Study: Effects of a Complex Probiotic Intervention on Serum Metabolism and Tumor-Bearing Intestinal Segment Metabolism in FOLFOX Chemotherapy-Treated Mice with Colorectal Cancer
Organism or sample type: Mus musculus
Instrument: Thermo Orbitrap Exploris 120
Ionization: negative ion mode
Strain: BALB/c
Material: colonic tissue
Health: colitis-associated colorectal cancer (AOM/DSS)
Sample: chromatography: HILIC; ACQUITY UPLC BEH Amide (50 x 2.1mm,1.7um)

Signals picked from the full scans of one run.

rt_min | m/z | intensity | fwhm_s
2.60 | 208.001 | 8.2e4 | 6
2.61 | 155.020 | 1.2e6 | 3
2.61 | 262.092 | 1.0e6 | 5
2.61 | 225.108 | 8.9e5 | 4
2.61 | 179.055 | 7.3e5 | 5
2.61 | 134.047 | 4.2e5 | 15
2.61 | 208.118 | 4.0e5 | 3
2.61 | 99.008 | 3.8e5 | 16
2.61 | 278.087 | 3.3e5 | 5
2.61 | 119.034 | 3.2e5 | 5
2.61 | 330.166 | 3.0e5 | 3
2.61 | 227.139 | 2.9e5 | 4
2.61 | 327.191 | 2.7e5 | 3
2.61 | 189.066 | 2.6e5 | 3
2.61 | 177.040 | 2.3e5 | 5
2.61 | 548.374 | 2.1e5 | 3
2.61 | 198.089 | 1.7e5 | 5
2.61 | 113.024 | 1.6e5 | 5
2.61 | 172.957 | 1.5e5 | 45
2.61 | 281.013 | 1.3e5 | 4
2.61 | 159.029 | 1.3e5 | 4
2.61 | 351.176 | 1.2e5 | 3
2.61 | 235.075 | 1.1e5 | 3
2.61 | 264.144 | 1.1e5 | 3
2.61 | 260.076 | 1.1e5 | 5
2.61 | 145.098 | 1.0e5 | 20
2.61 | 209.066 | 9.7e4 | 5
2.61 | 120.969 | 9.2e4 | 5
2.61 | 465.159 | 8.8e4 | 3
2.62 | 154.036 | 1.0e6 | 14
2.62 | 280.235 | 7.1e5 | 122
2.62 | 296.181 | 4.5e5 | 3
2.62 | 310.149 | 2.4e5 | 3
2.62 | 393.186 | 2.2e5 | 3
2.62 | 254.220 | 2.0e5 | 123
2.62 | 304.124 | 1.5e5 | 5
2.62 | 551.349 | 1.1e5 | 3
2.62 | 488.353 | 1.0e5 | 3
2.62 | 554.323 | 8.7e4 | 3
2.64 | 256.235 | 8.9e5 | 126
2.64 | 283.254 | 1.2e5 | 80
2.64 | 253.114 | 9.4e4 | 5
2.64 | 130.082 | 8.6e4 | 4
2.65 | 228.083 | 9.8e5 | 7
2.65 | 138.042 | 7.1e5 | 4
2.65 | 103.003 | 3.9e5 | 12
2.65 | 348.126 | 3.7e5 | 4
2.65 | 468.169 | 2.5e5 | 3
2.65 | 116.035 | 2.5e5 | 5
2.65 | 96.020 | 2.2e5 | 5
2.65 | 264.034 | 2.1e5 | 4
2.65 | 183.028 | 2.0e5 | 5
2.65 | 467.185 | 2.0e5 | 3
2.65 | 347.142 | 2.0e5 | 3
2.65 | 263.050 | 1.7e5 | 4
2.65 | 209.045 | 1.2e5 | 24
2.65 | 176.056 | 9.2e4 | 4
2.66 | 223.019 | 1.8e5 | 32
2.66 | 364.086 | 1.7e5 | 5
2.66 | 266.025 | 1.7e5 | 5
2.66 | 340.020 | 1.5e5 | 9
2.66 | 307.098 | 1.4e5 | 7
2.66 | 282.982 | 1.2e5 | 6
2.66 | 339.036 | 1.1e5 | 5
2.67 | 267.008 | 3.1e5 | 8
2.67 | 142.050 | 9.4e4 | 9
2.68 | 299.072 | 2.4e5 | 5
2.68 | 187.108 | 1.7e5 | 4
2.69 | 244.043 | 9.5e5 | 7
2.69 | 253.092 | 2.5e5 | 4
2.69 | 272.061 | 1.7e5 | 7
2.69 | 324.042 | 1.1e5 | 8
2.69 | 179.022 | 9.3e4 | 7
2.69 | 156.052 | 9.2e4 | 9
2.69 | 217.032 | 8.7e4 | 7
2.70 | 222.951 | 2.9e5 | 7
2.70 | 301.979 | 2.7e5 | 8
2.70 | 237.087 | 1.4e5 | 3
2.70 | 236.970 | 8.7e4 | 18
2.72 | 181.071 | 3.9e5 | 5
2.72 | 219.047 | 1.6e5 | 6
2.73 | 290.054 | 8.4e5 | 4
2.73 | 236.004 | 5.4e5 | 9
2.73 | 233.020 | 4.1e5 | 4
2.73 | 372.057 | 3.4e5 | 4
2.73 | 388.033 | 3.2e5 | 4
2.73 | 253.030 | 2.1e5 | 9
2.73 | 293.029 | 1.8e5 | 3
2.73 | 246.020 | 1.8e5 | 3
2.73 | 470.035 | 1.5e5 | 4
2.73 | 226.996 | 1.3e5 | 9
2.73 | 284.061 | 1.3e5 | 8
2.73 | 180.006 | 1.1e5 | 11
2.73 | 309.006 | 1.0e5 | 3
2.73 | 486.010 | 9.8e4 | 3
2.74 | 341.082 | 1.0e6 | 8
2.74 | 242.051 | 9.8e5 | 5
2.74 | 306.032 | 4.9e5 | 4
2.74 | 230.046 | 4.6e5 | 4
2.74 | 234.975 | 2.2e5 | 23
2.74 | 448.043 | 1.3e5 | 3
2.74 | 215.032 | 1.3e5 | 5
2.74 | 391.008 | 1.1e5 | 4
2.74 | 375.032 | 1.0e5 | 3
2.74 | 454.060 | 1.0e5 | 3
2.74 | 328.106 | 9.7e4 | 3
2.74 | 432.065 | 9.4e4 | 3
2.74 | 404.008 | 9.3e4 | 3
2.74 | 357.107 | 8.6e4 | 3
2.74 | 530.045 | 8.2e4 | 3
2.75 | 211.000 | 3.4e5 | 3
2.75 | 173.092 | 3.3e5 | 3
2.75 | 258.145 | 2.5e5 | 3
2.75 | 244.066 | 2.1e5 | 7
2.75 | 220.995 | 1.8e5 | 16
2.75 | 465.982 | 1.2e5 | 6
2.75 | 262.954 | 9.1e4 | 7
2.75 | 173.104 | 8.8e4 | 21
2.75 | 176.980 | 8.7e4 | 7
2.76 | 283.027 | 1.1e6 | 9
2.76 | 359.013 | 9.3e5 | 7
2.76 | 299.005 | 8.9e5 | 9
2.76 | 203.999 | 7.1e5 | 7
2.76 | 343.036 | 5.2e5 | 7
2.76 | 381.006 | 4.7e5 | 7
2.76 | 187.108 | 4.4e5 | 3
2.76 | 365.030 | 4.0e5 | 7
2.76 | 441.016 | 3.5e5 | 6
2.76 | 162.939 | 3.4e5 | 7
2.76 | 374.991 | 3.3e5 | 8
2.76 | 174.992 | 3.2e5 | 9
2.76 | 286.002 | 2.8e5 | 7
2.76 | 361.988 | 2.7e5 | 7
2.76 | 396.981 | 2.6e5 | 7
2.76 | 463.008 | 2.2e5 | 7
2.76 | 383.980 | 2.0e5 | 7
2.76 | 456.992 | 2.0e5 | 7
2.76 | 206.974 | 2.0e5 | 7
2.76 | 425.038 | 1.9e5 | 6
2.76 | 478.983 | 1.8e5 | 7
2.76 | 523.018 | 1.7e5 | 6
2.76 | 314.979 | 1.7e5 | 9
2.76 | 538.993 | 1.7e5 | 6
2.76 | 368.005 | 1.6e5 | 7
2.76 | 346.010 | 1.5e5 | 6
2.76 | 399.955 | 1.3e5 | 7
2.76 | 443.990 | 1.3e5 | 6
2.76 | 481.957 | 1.2e5 | 6
2.76 | 377.965 | 1.0e5 | 7
2.76 | 379.002 | 9.9e4 | 7
2.76 | 192.958 | 9.8e4 | 7
2.76 | 459.966 | 8.9e4 | 5
2.76 | 501.024 | 8.8e4 | 5
2.76 | 507.041 | 8.8e4 | 5
2.76 | 541.967 | 8.4e4 | 5
2.76 | 119.946 | 8.4e4 | 7
2.77 | 235.973 | 2.7e5 | 24
2.77 | 116.928 | 1.9e5 | 9
2.78 | 348.021 | 6.0e5 | 2
2.78 | 209.948 | 3.2e5 | 2
2.78 | 203.103 | 1.9e5 | 5
2.78 | 137.035 | 1.5e5 | 3
2.78 | 415.305 | 1.2e5 | 151
2.78 | 236.051 | 9.0e4 | 10
2.79 | 327.232 | 9.2e5 | 72
2.79 | 305.247 | 7.0e5 | 121
2.79 | 558.981 | 3.9e5 | 2
2.79 | 493.983 | 2.7e5 | 2
2.79 | 413.289 | 1.2e5 | 110
2.81 | 387.106 | 8.4e5 | 6
2.81 | 398.079 | 2.6e5 | 6
2.81 | 316.033 | 2.1e5 | 7
2.81 | 1084.590 | 1.8e5 | 3
2.81 | 1154.086 | 1.7e5 | 3
2.81 | 338.011 | 1.6e5 | 7
2.81 | 430.069 | 1.6e5 | 5
2.81 | 326.995 | 1.4e5 | 6
2.81 | 306.085 | 1.4e5 | 5
2.81 | 899.067 | 9.1e4 | 3
2.82 | 874.593 | 1.1e6 | 3
2.82 | 185.021 | 9.1e5 | 3
2.82 | 1187.626 | 9.0e5 | 3
2.82 | 79.957 | 7.9e5 | 5
2.82 | 999.607 | 7.8e5 | 3
2.82 | 1125.620 | 7.6e5 | 3
2.82 | 812.085 | 7.0e5 | 3
2.82 | 125.006 | 6.4e5 | 5
2.82 | 947.588 | 5.7e5 | 3
2.82 | 374.035 | 5.3e5 | 4
2.82 | 885.082 | 5.2e5 | 3
2.82 | 1010.096 | 5.0e5 | 3
2.82 | 1072.603 | 4.8e5 | 3
2.82 | 1135.110 | 4.1e5 | 3
2.82 | 955.575 | 3.8e5 | 3
2.82 | 1144.096 | 3.5e5 | 3
2.82 | 1127.118 | 3.4e5 | 3
2.82 | 1197.616 | 3.3e5 | 3
2.82 | 1073.103 | 3.0e5 | 3
2.82 | 948.089 | 2.7e5 | 3
2.82 | 885.582 | 2.7e5 | 3
2.82 | 1143.097 | 2.7e5 | 3
2.82 | 125.004 | 2.7e5 | 5
2.82 | 894.067 | 2.6e5 | 3
2.82 | 1018.082 | 2.6e5 | 3
2.82 | 1080.590 | 2.6e5 | 3
2.82 | 83.231 | 2.5e5 | 3
2.82 | 893.069 | 2.5e5 | 3
2.82 | 1162.073 | 2.4e5 | 3
2.82 | 97.122 | 2.4e5 | 3
2.82 | 329.248 | 2.1e5 | 55
2.82 | 822.575 | 2.1e5 | 3
2.82 | 956.075 | 1.9e5 | 3
2.82 | 628.057 | 1.6e5 | 4
2.82 | 1082.090 | 1.5e5 | 3
2.82 | 503.040 | 1.4e5 | 4
2.82 | 134.894 | 1.3e5 | 9
2.82 | 367.091 | 1.1e5 | 5
2.82 | 383.068 | 1.0e5 | 5
2.82 | 158.045 | 1.0e5 | 7
2.82 | 295.227 | 9.3e4 | 60
2.83 | 304.235 | 8.7e5 | 121
2.83 | 1021.084 | 7.3e5 | 4
2.83 | 1146.098 | 6.1e5 | 3
2.83 | 1155.083 | 2.1e5 | 3
2.83 | 227.128 | 1.9e5 | 3
2.83 | 958.575 | 1.8e5 | 4
2.83 | 1029.071 | 1.8e5 | 4
2.83 | 966.564 | 1.6e5 | 3
2.83 | 1091.577 | 1.5e5 | 3
2.83 | 1083.591 | 1.4e5 | 3
2.83 | 244.129 | 1.2e5 | 7
2.83 | 332.266 | 1.1e5 | 47
2.83 | 211.038 | 1.1e5 | 3
2.83 | 223.932 | 1.0e5 | 4
2.83 | 1092.077 | 9.2e4 | 3
2.83 | 905.055 | 8.5e4 | 3
2.84 | 896.071 | 9.1e5 | 5
2.84 | 787.030 | 7.2e5 | 5
2.84 | 912.044 | 5.8e5 | 5
2.84 | 773.050 | 4.3e5 | 5
2.84 | 181.028 | 4.2e5 | 4
2.84 | 1037.058 | 4.1e5 | 4
2.84 | 772.054 | 3.1e5 | 5
2.84 | 307.263 | 2.1e5 | 72
2.84 | 205.064 | 1.6e5 | 3
2.84 | 1166.072 | 1.3e5 | 4
2.84 | 775.046 | 9.0e4 | 4
2.85 | 646.044 | 1.1e6 | 6
2.85 | 537.003 | 1.0e6 | 7
2.85 | 662.016 | 7.9e5 | 6
2.85 | 364.090 | 4.2e5 | 7
2.85 | 187.002 | 3.4e5 | 6
2.85 | 403.101 | 3.2e5 | 7
2.85 | 304.069 | 2.1e5 | 6
2.85 | 1059.035 | 2.0e5 | 3
2.85 | 918.049 | 1.9e5 | 3
2.85 | 1043.060 | 1.8e5 | 3
2.85 | 277.216 | 1.8e5 | 112
2.85 | 206.030 | 1.7e5 | 8
2.85 | 936.019 | 1.4e5 | 5
2.85 | 105.019 | 1.4e5 | 9
2.85 | 522.019 | 1.2e5 | 6
2.85 | 1184.050 | 9.6e4 | 4
2.85 | 301.216 | 9.0e4 | 48
2.86 | 411.981 | 1.1e6 | 7
2.86 | 346.988 | 9.4e5 | 8
2.86 | 242.051 | 4.9e5 | 4
2.86 | 683.995 | 3.8e5 | 4
2.86 | 809.009 | 3.8e5 | 4
2.86 | 331.263 | 3.5e5 | 82
2.86 | 793.034 | 3.4e5 | 4
2.86 | 433.068 | 2.9e5 | 7
2.86 | 668.021 | 2.6e5 | 4
2.86 | 830.987 | 1.8e5 | 3
2.86 | 306.251 | 1.6e5 | 79
2.86 | 699.967 | 1.5e5 | 5
2.86 | 795.027 | 1.4e5 | 5
2.86 | 227.066 | 1.3e5 | 12
2.86 | 135.031 | 1.3e5 | 72
2.86 | 824.982 | 1.2e5 | 5
2.86 | 685.987 | 1.2e5 | 7
2.86 | 956.002 | 1.2e5 | 3
2.86 | 292.034 | 1.1e5 | 8
2.86 | 846.962 | 1.0e5 | 3
2.86 | 670.014 | 9.7e4 | 3
2.87 | 558.979 | 7.1e5 | 4
2.87 | 417.999 | 5.4e5 | 5
2.87 | 333.986 | 5.2e5 | 5
2.87 | 134.049 | 5.1e5 | 3
2.87 | 543.001 | 4.8e5 | 3
2.87 | 433.973 | 4.7e5 | 5
2.87 | 493.983 | 3.8e5 | 5
2.87 | 478.007 | 3.5e5 | 5
2.87 | 275.031 | 3.2e5 | 3
2.87 | 574.954 | 2.3e5 | 4
2.87 | 705.974 | 2.2e5 | 4
2.87 | 385.221 | 1.9e5 | 7
2.87 | 308.054 | 1.9e5 | 11
2.87 | 580.970 | 1.8e5 | 4
2.87 | 271.967 | 1.6e5 | 5
2.87 | 336.061 | 1.5e5 | 13
2.87 | 464.106 | 1.5e5 | 7
2.87 | 227.960 | 1.4e5 | 3
2.87 | 689.999 | 1.3e5 | 3
2.87 | 509.959 | 1.3e5 | 5
2.87 | 721.949 | 1.3e5 | 3
2.87 | 640.979 | 1.2e5 | 3
2.87 | 276.065 | 1.2e5 | 9
2.87 | 163.999 | 1.2e5 | 6
2.87 | 449.947 | 1.1e5 | 5
2.87 | 815.013 | 1.1e5 | 3
2.87 | 576.952 | 9.6e4 | 3
2.87 | 414.074 | 9.4e4 | 5
2.87 | 553.993 | 9.3e4 | 4
2.87 | 435.969 | 9.0e4 | 5
2.87 | 618.986 | 8.6e4 | 3
2.87 | 342.086 | 8.4e4 | 9
2.88 | 206.010 | 7.6e5 | 7
2.88 | 209.948 | 5.8e5 | 5
2.88 | 428.990 | 4.6e5 | 5
2.88 | 413.014 | 4.1e5 | 5
2.88 | 258.082 | 3.8e5 | 4
2.88 | 217.082 | 3.7e5 | 3
2.88 | 349.963 | 2.8e5 | 5
2.88 | 221.983 | 2.4e5 | 8
2.88 | 274.060 | 1.9e5 | 3
2.88 | 402.087 | 1.8e5 | 5
2.88 | 496.956 | 1.8e5 | 4
2.88 | 353.005 | 1.6e5 | 5
2.88 | 489.000 | 1.5e5 | 6
2.88 | 444.965 | 1.4e5 | 5
2.88 | 575.986 | 1.4e5 | 5
2.88 | 323.076 | 1.4e5 | 3
2.88 | 198.074 | 1.3e5 | 3
2.88 | 564.996 | 1.3e5 | 3
2.88 | 368.979 | 1.3e5 | 5
2.88 | 368.116 | 1.2e5 | 4
2.88 | 371.050 | 9.9e4 | 10
2.88 | 591.960 | 9.7e4 | 3
2.88 | 643.953 | 9.0e4 | 3
2.88 | 596.943 | 8.3e4 | 3
2.88 | 625.004 | 8.3e4 | 3
2.89 | 302.072 | 5.0e5 | 9
2.89 | 328.235 | 2.3e5 | 68
2.89 | 480.981 | 1.4e5 | 5
2.89 | 495.017 | 1.4e5 | 5
2.89 | 518.951 | 1.1e5 | 3
2.89 | 267.145 | 1.1e5 | 4
2.89 | 240.035 | 1.1e5 | 9
2.89 | 371.954 | 1.1e5 | 5
2.89 | 288.012 | 1.0e5 | 5
2.89 | 473.022 | 9.4e4 | 4
2.91 | 182.031 | 8.6e5 | 8
2.91 | 341.082 | 8.4e5 | 9
2.91 | 348.021 | 5.8e5 | 5
2.91 | 363.997 | 5.6e5 | 6
2.91 | 224.958 | 4.6e5 | 7
2.91 | 268.993 | 3.8e5 | 5
2.91 | 284.970 | 3.4e5 | 6
2.91 | 424.006 | 2.6e5 | 5
2.91 | 510.993 | 2.0e5 | 5
2.91 | 355.980 | 1.6e5 | 5
2.91 | 431.965 | 1.4e5 | 5
2.91 | 408.029 | 1.4e5 | 6
2.91 | 415.989 | 1.2e5 | 5
2.91 | 526.967 | 1.2e5 | 5
2.91 | 210.980 | 1.1e5 | 5
2.91 | 139.026 | 1.0e5 | 8
2.91 | 439.984 | 9.1e4 | 5
2.91 | 329.027 | 8.8e4 | 7
2.91 | 571.002 | 8.4e4 | 5
2.91 | 230.015 | 8.4e4 | 5
2.92 | 167.020 | 1.1e6 | 7
2.92 | 445.999 | 2.6e5 | 5
2.92 | 180.066 | 2.2e5 | 3
2.92 | 366.972 | 1.8e5 | 5
2.92 | 350.995 | 1.8e5 | 5
2.92 | 379.972 | 1.7e5 | 6
2.92 | 430.024 | 1.7e5 | 5
2.92 | 461.974 | 1.6e5 | 5
2.92 | 506.009 | 1.4e5 | 5
2.92 | 521.985 | 9.7e4 | 5
2.92 | 513.967 | 9.1e4 | 3
2.93 | 429.135 | 2.2e5 | 4
2.93 | 116.928 | 1.8e5 | 9
2.93 | 448.974 | 1.1e5 | 3
2.93 | 528.001 | 1.0e5 | 5
2.93 | 235.953 | 1.0e5 | 6
2.93 | 345.032 | 9.6e4 | 6
2.93 | 194.905 | 9.4e4 | 5
2.94 | 283.027 | 8.2e5 | 7
2.94 | 299.004 | 6.5e5 | 10
2.94 | 359.013 | 5.8e5 | 6
2.94 | 203.999 | 5.1e5 | 6
2.94 | 343.036 | 3.5e5 | 6
2.94 | 381.006 | 3.5e5 | 6
2.94 | 365.030 | 2.9e5 | 5
2.94 | 174.992 | 2.6e5 | 8
2.94 | 441.016 | 2.3e5 | 5
2.94 | 99.006 | 2.2e5 | 8
